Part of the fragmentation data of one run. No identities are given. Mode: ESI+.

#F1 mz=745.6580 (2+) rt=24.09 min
strong (>30%): 384.3255 401.3528 387.3440 105.0699 386.3406
medium (5-30%): 385.3287 402.3558 131.0858 665.6027 355.2974 106.0734 117.0695 122.0963 403.3678 60.0809 404.3717 60.0558 384.2756
weak (<5%): 145.1008 367.3012 59.0603 668.6122 173.1333 398.5743 356.3020 59.0490 184.0732 103.2980

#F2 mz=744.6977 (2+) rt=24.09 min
strong (>30%): 386.3412 384.3259 105.0698 401.3526
medium (5-30%): 403.3684 60.0809 59.0604 667.6135 131.0854 117.0698 355.2994 145.1012 122.0966 663.5794 382.3111 399.3344 60.0557
weak (<5%): 400.3582 384.2757 417.3442 367.2995 173.1329 695.9869 414.3747 166.6447 484.9858 257.1903 81.0699

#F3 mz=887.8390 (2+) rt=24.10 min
strong (>30%): 588.5554
medium (5-30%): 606.5425 95.0854 81.0699 83.0854 97.1010 69.0699 109.1011 67.0542 135.1168 265.2525 121.1013 614.5699 580.5317 123.1168 586.5462 85.1012 71.0854 111.1167 587.5536 96.0886 247.2415 608.5433 149.1323 247.2646 82.0730
weak (<5%): 163.1478 261.6756

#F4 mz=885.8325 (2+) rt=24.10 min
strong (>30%): 586.5486 606.5444
medium (5-30%): 95.0854 69.0699 83.0854 81.0697 97.1011 265.2521 109.1009 67.0543 135.1171 585.5451 91.9978 121.1004 612.5642 580.5283 107.0854 584.5375 245.2553 111.1171 99.1072 796.1428 86.6862 85.1010 93.0697 579.8190 483.2004 83.0767

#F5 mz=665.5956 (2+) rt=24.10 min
strong (>30%): 383.3989 100.1120 381.3833 647.6442
medium (5-30%): 366.3722 117.1385 364.3568
weak (<5%): 83.0854 384.3261 55.0543 81.0698 355.2982 97.1009 105.0698 95.0853 71.0855 57.0699 294.2794 109.1012 131.0856 59.0494

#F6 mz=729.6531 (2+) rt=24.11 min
strong (>30%): 384.3257 412.3573 105.0698 386.3418 401.3524 131.0854 117.0696
medium (5-30%): 429.3822 385.3295 355.2990 145.1012 387.3442 402.3547 122.0963 403.3688 187.1485 383.3293 215.1782 91.9909 367.2965
weak (<5%): 693.6217 143.0850 201.1631 395.3367 81.0698 88.2503 121.0926 271.2020

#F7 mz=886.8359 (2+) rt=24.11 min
strong (>30%): 587.5513 95.0855 586.5500
medium (5-30%): 69.0698 109.1012 97.1012 607.5449 121.1012 81.0699 135.1167 83.0854 603.5328 67.0544 265.2525 606.5411 613.5639 93.0698 97.0921 585.5433 149.1331 85.1010 111.1168 737.1245 123.1167 113.1145 201.4713 217.8919 99.0984

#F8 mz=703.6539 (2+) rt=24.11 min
strong (>30%): 385.3287 386.3324 384.3256 402.3553 105.0698
medium (5-30%): 403.3586 131.0853 401.3529 359.3131 117.0697 356.3017 358.3105 667.6031 132.0890 106.0732 357.3073 118.0731 355.3004 145.1010 146.1043 368.3027
weak (<5%): 376.3383 173.1320 143.0858 188.1523 159.1172 375.3385 122.0961

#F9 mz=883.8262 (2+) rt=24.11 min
strong (>30%): 584.5417 81.0699 95.0853 606.5403
medium (5-30%): 69.0698 97.1011 67.0544 583.5391 610.5571 83.0852 109.1012 265.2515 121.1006 71.0854 582.5344 397.8234 85.1016 96.0885 174.3428 580.5289 551.0852 475.4000 186.3913 97.0922 102.9435 89.5116 79.3217 66.4204

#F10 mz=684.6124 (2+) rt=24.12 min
strong (>30%): 385.3291 384.3254 105.0698 648.6354 383.3893 382.3871 100.1119 131.0854 402.3559
medium (5-30%): 401.3541 117.0698 386.3409 384.3928 355.2990 356.3022 101.1156 381.3815 106.0732 366.3625 122.0966 132.0890 145.1008 368.2958 365.3591 666.5963 118.0499 159.1160 95.0857

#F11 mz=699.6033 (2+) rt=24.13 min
strong (>30%): 105.0698 384.3256 382.3098 401.3525 399.3358
medium (5-30%): 131.0855 122.0963 117.0700 400.3571 417.3460 663.5750 355.2993 155.0847 145.1013 400.3144 215.1791 187.1475 105.0002 367.3003 95.0854 71.0858 169.1019 143.0860 213.7467 119.0858 81.0698 85.1008
weak (<5%): 120.8121

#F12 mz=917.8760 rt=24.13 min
strong (>30%): 618.5765 823.9325 371.2155 97.1010 685.0107 67.9849

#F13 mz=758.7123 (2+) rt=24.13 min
strong (>30%): 74.0964 414.3719 384.3249 105.0697 401.3515
medium (5-30%): 386.3411 431.3980 131.0855 58.0653 355.2991 117.0697 412.3549 485.6099 272.2881 434.1961 695.6510 705.5698 145.1011 671.4764 400.5908
weak (<5%): 160.8258 110.9586 122.0966 53.6520 201.9731 174.5510 118.2644 83.0847

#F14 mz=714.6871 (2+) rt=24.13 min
strong (>30%): 386.3411 105.0698
medium (5-30%): 415.3765 403.3677 414.3730 385.3287 384.3283 122.0963 401.3519
weak (<5%): 358.3102 432.4019 117.0694 387.3439 131.0855 106.0732 83.0858 413.3610 412.3533 402.3517 155.4897 163.7877 206.3069 355.2979 95.0850 124.0360 179.9869 137.6340 289.1964

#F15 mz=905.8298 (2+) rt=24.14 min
strong (>30%): 606.5432 95.0856
medium (5-30%): 81.0698 83.0856 69.0699 97.1010 109.1011 135.1165 265.2516 121.1011 67.0542 342.3006 578.5112 247.2423 111.1170 149.1329 93.0697 107.0855 71.0853 634.5773
weak (<5%): 326.1571 120.0777 299.8697 398.2770 111.0809 129.2533 79.0540 97.0645

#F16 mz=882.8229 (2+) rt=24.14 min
strong (>30%): 583.5404 83.0853 95.0855 81.0697 582.5341
medium (5-30%): 69.0698 581.5282 609.5539 109.1010 603.5329 97.1011 85.1009 71.0854 265.2508 67.0543 135.1168 611.5643 123.1166 121.1015 580.5259 608.5480 96.0889 641.2148 111.1169 70.0732 109.4498 99.2341 96.1123

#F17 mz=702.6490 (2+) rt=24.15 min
strong (>30%): 385.3288 384.3255 402.3555 401.3521 105.0698
medium (5-30%): 131.0854 117.0698 358.3102 356.3022 355.2995 666.5993 145.1011 106.0732 132.0887 368.3018
weak (<5%): 122.0964 118.0730 159.1169 367.2986 187.1479 201.1636 375.3372 173.1320 143.0853 95.0856 215.1797 146.1044 81.0699

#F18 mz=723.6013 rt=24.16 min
strong (>30%): 723.5997
weak (<5%): 59.0605 59.0493 327.3078 445.2894 271.8728

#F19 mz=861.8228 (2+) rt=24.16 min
strong (>30%): 562.5406 588.5546 580.5289 95.0855 83.0854 71.0853
medium (5-30%): 81.0697 109.1010 85.1009 97.1010 560.5280 69.0698 67.0542 582.5372 265.2521 239.2366 135.1168 72.0888 121.1015 561.5356 247.2643 578.5211 733.5754 93.0697 554.5131 88.1112 169.6336 201.7985

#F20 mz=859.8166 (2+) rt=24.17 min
strong (>30%): 560.5334 586.5513 580.5288 95.0854 83.0854
medium (5-30%): 109.1012 81.0698 71.0855 558.5220 69.0699 97.1012 195.0366 91.9914 85.1013 67.0541 578.5242 265.2515 116.9677 582.5318 73.0923 123.1167 135.1168 121.1011 560.0947 647.6382 585.5454 93.0698 72.0891

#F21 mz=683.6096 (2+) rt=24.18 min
strong (>30%): 384.3253 382.3866 647.6345 100.1119 383.3897 381.3837 401.3516 105.0698
medium (5-30%): 365.3604 117.0698 131.0854 101.1151 355.2982 366.3639 117.1386 364.3576 145.1012 386.3375 173.1321 645.6230
weak (<5%): 83.0854 187.1474 95.0853 159.1169 91.9906 215.1787 122.0962 665.5948

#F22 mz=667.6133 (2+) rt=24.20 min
strong (>30%): 386.3413 105.0698 384.3260 100.1120 649.6497 384.4016 382.3863 383.3928
medium (5-30%): 385.4064 101.1153 381.3835 131.0852 117.0699 117.1385 122.0963 355.2954 367.3738 145.1010 366.3652 365.3601 401.3494 364.3573 403.3650 83.0854 367.2994
weak (<5%): 55.0543 91.0544 368.3805

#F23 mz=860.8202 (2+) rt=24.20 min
strong (>30%): 561.5368 587.5551 95.0853 71.0856
medium (5-30%): 577.5154 83.0855 109.1011 85.1010 69.0698 81.0698 560.5314 581.5311 97.1012 580.5339 121.1007 559.5239 67.0543 586.5428 579.5237 88.1111 86.1046 98.0954 73.0921 99.0991 135.1166 97.0926 288.9073 558.5181

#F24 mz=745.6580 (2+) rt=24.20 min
strong (>30%): 384.3257 401.3534 105.0698 387.3452 386.3409
medium (5-30%): 385.3301 665.5992 131.0855 355.2988 117.0698 60.0809 122.0960 402.3545 145.1008 404.3688 403.3658 106.0734 399.3388 668.6160 356.3018
weak (<5%): 60.0557 201.1628 239.1804 413.3954 102.1666 500.0060 287.3544 89.6598

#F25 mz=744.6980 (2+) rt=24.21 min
strong (>30%): 386.3412 384.3260 105.0699 401.3524
medium (5-30%): 403.3681 60.0809 131.0858 355.2992 122.0967 59.0605 60.0557 399.3348 117.0697 145.1011 382.3104 667.6152 400.3577
weak (<5%): 663.5802 417.3454 414.3737 143.0851 367.2988 406.0933 81.0699 91.9985 215.2354 120.0812 83.0854

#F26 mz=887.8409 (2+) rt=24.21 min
strong (>30%): 588.5522 95.0855
medium (5-30%): 81.0699 83.0853 616.5800 580.5255 265.2517 69.0698 67.0543 606.5400 586.5483 97.1010 121.1013 235.0980 109.1011 85.1012 230.0419 104.9621 180.1759 91.3581 112.2051

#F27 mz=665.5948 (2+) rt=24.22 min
strong (>30%): 383.3989 381.3833 100.1119 647.6439
medium (5-30%): 366.3722 364.3563 117.1384 83.0855
weak (<5%): 384.3253 55.0544 81.0698 95.0854 105.0697 629.6313 131.0851 57.0700 85.1009 69.0698 109.1010 267.2679 97.1011 294.2779

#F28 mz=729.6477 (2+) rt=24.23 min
strong (>30%): 384.3255 412.3560 105.0698 401.3520 386.3418 131.0855
medium (5-30%): 429.3849 117.0696 385.3306 355.2985 145.1011 122.0963 402.3539 403.3676 383.3292 387.3438 693.6281 187.1481 173.1321 159.1170
weak (<5%): 341.4943 95.0856 367.2991 215.1797 201.1628 356.3024 590.4149 279.0290

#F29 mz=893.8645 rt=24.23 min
strong (>30%): 594.5682 81.0701 195.0371 697.3487 454.8662 209.2016
medium (5-30%): 116.9124 83.0851

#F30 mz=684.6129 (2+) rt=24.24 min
strong (>30%): 385.3291 384.3253 105.0698 648.6399 131.0855 382.3867 383.3905 100.1122 402.3557
medium (5-30%): 401.3519 386.3418 117.0699 384.3915 356.3025 381.3809 355.2990 132.0892 118.0500 101.1153 145.1015 366.3642 365.3606 106.0729 95.0854 143.0859 117.1388 646.6350 122.0963

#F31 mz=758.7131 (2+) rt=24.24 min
strong (>30%): 74.0964 414.3729 384.3255 105.0699 401.3521
medium (5-30%): 386.3426 431.3994 131.0854 355.2972 122.0963 91.9978 695.6418 117.0695 58.0653 412.3598
weak (<5%): 144.0919 145.1010 357.2678 150.5802 342.0271 143.0871 121.0984 53.9794 83.6416 102.9555 68.5075 77.1891 69.5049

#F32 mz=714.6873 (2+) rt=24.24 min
strong (>30%): 386.3412 105.0698
medium (5-30%): 415.3761 414.3724 403.3682 385.3303 384.3260 122.0964 131.0855
weak (<5%): 402.3560 58.0653 431.3981 387.3445 117.0701 401.3516 356.3021 106.0732 145.1012 358.3090 432.4020 174.4683 81.0700 324.3951 95.0855 274.8164 471.2218 177.4908 515.8304

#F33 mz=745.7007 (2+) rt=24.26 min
strong (>30%): 384.3254 401.3528 387.3437 105.0698 385.3280
medium (5-30%): 386.3418 131.0854 665.6050 402.3543 355.2979 117.0699 404.3696 60.0807 403.3667 145.1011 668.6143 122.0963 106.0731
weak (<5%): 356.3002 187.1483 367.2977 215.1802 60.0559 619.2003 292.5932 400.3483 165.6623 97.1008

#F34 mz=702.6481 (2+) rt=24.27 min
strong (>30%): 385.3289 384.3255 402.3558 105.0697 401.3519
medium (5-30%): 131.0854 117.0698 358.3098 666.5997 356.3026 145.1010 355.2980 106.0730 132.0889 368.3003 122.0963 367.2978
weak (<5%): 375.3352 143.0853 159.1169 95.0853 118.0733 173.1323 187.1480 201.1635 338.2926 91.0542 229.1929

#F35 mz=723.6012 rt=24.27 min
strong (>30%): 723.6007
weak (<5%): 91.9985 59.0494 59.0605 649.7919 235.2871 438.6977 247.8333 236.1835 90.9063

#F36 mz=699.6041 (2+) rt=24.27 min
strong (>30%): 384.3256 105.0698 401.3531 382.3096
medium (5-30%): 399.3362 131.0857 400.3571 355.2992 122.0963 417.3457 117.0696 145.1006 91.9980 120.0808 400.3127 663.5797 159.1163 97.1011 187.1476 681.5875 157.1008 253.5803 91.0543
weak (<5%): 327.8916 70.5863 60.3420 66.5946 105.0002

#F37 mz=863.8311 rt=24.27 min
strong (>30%): 564.5455 95.0852 562.5344 580.5266 590.5623 81.0699 69.0698 592.5724 121.1009 83.0854 697.3266 140.8439 131.0955 608.4120
medium (5-30%): 86.1232 103.1263 71.0856 109.1011

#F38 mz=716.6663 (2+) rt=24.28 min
strong (>30%): 386.3409 384.3256 105.0697
medium (5-30%): 401.3525 403.3677 358.3096 131.0854 387.3419 117.0698 355.2984 122.0963 667.6093 388.3471
weak (<5%): 372.3244 91.9979 145.1010 639.5836 385.3290 375.3321 681.6663 367.2983 106.0731 143.0854 201.1639 697.2887 247.7555 173.1327 527.5358

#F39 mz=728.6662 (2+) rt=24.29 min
strong (>30%): 384.3253 401.3515 105.0697
medium (5-30%): 386.3420 131.0854 665.5971 117.0695 382.3886 355.2996 145.1008 122.0967 367.2997 100.1118
weak (<5%): 275.2023 164.5411 403.3650 518.5007 510.6917 635.5314 381.0486 120.6423 171.8631 272.1997 639.6164 190.7182 347.7370 100.2221 83.0853

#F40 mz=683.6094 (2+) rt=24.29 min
strong (>30%): 384.3253 382.3864 647.6347 100.1119 383.3894 381.3833 105.0697
medium (5-30%): 401.3515 131.0853 117.0696 101.1151 365.3590 355.2993 366.3632 364.3559 117.1384 145.1011 367.2976 83.0854
weak (<5%): 122.0963 386.3417 95.0853 159.1168 201.1628 118.1420 645.6284 665.6023 101.1091

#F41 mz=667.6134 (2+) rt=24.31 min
strong (>30%): 386.3412 105.0698 100.1119 649.6501 384.3257 383.3930 382.3879 384.4002
medium (5-30%): 385.4060 381.3829 101.1153 131.0857 117.0698 367.3733 117.1384 355.2996 145.1013 403.3687 366.3678 122.0961 365.3609 364.3569 401.3514
weak (<5%): 83.0855 367.2964 81.0702 95.0852 118.1425

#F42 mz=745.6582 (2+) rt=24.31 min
strong (>30%): 384.3256 401.3524 387.3447 105.0697
medium (5-30%): 386.3399 385.3285 131.0851 402.3567 60.0808 117.0697 355.2986 403.3682 665.5908 404.3693 145.1011 122.0961 668.6169 356.3009 173.1332
weak (<5%): 106.0733 664.5936 81.0698 95.0855 697.6698 512.6031 559.9591 123.1160 59.0493

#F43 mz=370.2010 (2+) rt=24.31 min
strong (>30%): 370.2005
medium (5-30%): 328.1542 84.0806 325.3293
weak (<5%): 86.0599 199.1881 352.1907 198.1855 107.0490 133.0644 163.0748 128.0703 96.0807 110.0604 145.0640 70.0649 103.0385 222.1125 126.0907 377.2072 234.1142 73.0470 94.6510 80.8612 59.0492 56.5361

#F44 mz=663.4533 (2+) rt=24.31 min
strong (>30%): 495.2658 381.3834 439.2021 100.1120 551.3284
medium (5-30%): 645.6270 383.1398 364.3574 117.1386 607.3875 57.0702
weak (<5%): 327.0775 97.4279 524.3149 319.0265 77.2904 214.6013 130.4149 131.5197 125.1295 52.0431

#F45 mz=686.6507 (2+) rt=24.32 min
strong (>30%): 387.3443 105.0697 386.3409 385.3287 384.3251
medium (5-30%): 106.0730 402.3557 404.3713 131.0854 403.3690 401.3520 117.0697 122.0962 356.3028 145.1008 355.2994
weak (<5%): 132.0886 368.3009 118.0731 668.6138 83.0853 143.0852 95.0851 173.1313 109.1011 358.3100 97.1013 159.1161

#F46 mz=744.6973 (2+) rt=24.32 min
strong (>30%): 386.3410 384.3256 105.0698 401.3517
medium (5-30%): 403.3674 60.0810 131.0854 667.6151 59.0605 122.0963 117.0694 355.2993 367.2978 60.0558 145.1011 382.3105
weak (<5%): 417.3446 384.2755 91.9976 663.5709 400.3591 399.3366 414.3700 85.1010 120.0808 187.1483 197.4604 563.0410

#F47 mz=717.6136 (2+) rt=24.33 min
strong (>30%): 384.3255 105.0698 401.3523 387.3441 386.3416 417.3468
medium (5-30%): 372.3274 385.3291 382.3117 122.0964 131.0856 399.3364 117.0697 400.3197 355.2987 145.1011 402.3551 359.3131 403.3661 106.0731 404.3705 663.5798 668.6105 367.2997 365.2851 358.3081 681.5911 157.1015

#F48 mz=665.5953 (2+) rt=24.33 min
strong (>30%): 100.1120 383.3990 381.3833 647.6440
medium (5-30%): 364.3567 366.3725 117.1384 83.0855
weak (<5%): 384.3254 95.0853 55.0545 105.0697 117.0698 131.0854 81.0698 59.0493 97.1008 57.0700 109.1011 629.6354 355.2997

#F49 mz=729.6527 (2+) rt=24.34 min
strong (>30%): 384.3255 412.3566 105.0698 131.0855 401.3530 386.3419
medium (5-30%): 117.0699 385.3286 429.3837 355.2979 402.3554 145.1011 122.0965 383.3302 387.3448 173.1327 693.6285 395.3287 97.1010
weak (<5%): 367.2999 143.0857 667.6091 157.1009 403.3678 201.1625 347.2621 91.9973 167.8140

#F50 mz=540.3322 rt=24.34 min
strong (>30%): 101.0594 65.0645 320.3375 108.8857 96.0763

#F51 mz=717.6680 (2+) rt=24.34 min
strong (>30%): 105.0698 384.3254 387.3442 401.3514 386.3422 417.3470
medium (5-30%): 385.3290 131.0854 372.3251 382.3091 355.2991 399.3376 400.3207 122.0961 117.0696 402.3543 404.3698 403.3676 173.1319 359.3124 145.1005 668.6136 157.1003 143.0852
weak (<5%): 367.2983 663.5815 81.0697 171.1164

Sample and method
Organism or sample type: Homo sapiens
MS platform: Thermo Q Exactive Orbitrap
Strain: A549
Material: lung cancer cells
Genotype: wild type
Method: reversed phase C30, positive mode
Time: 24 hours
Run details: treatment: 10pc FBS and [U-13C6] glucose
Title: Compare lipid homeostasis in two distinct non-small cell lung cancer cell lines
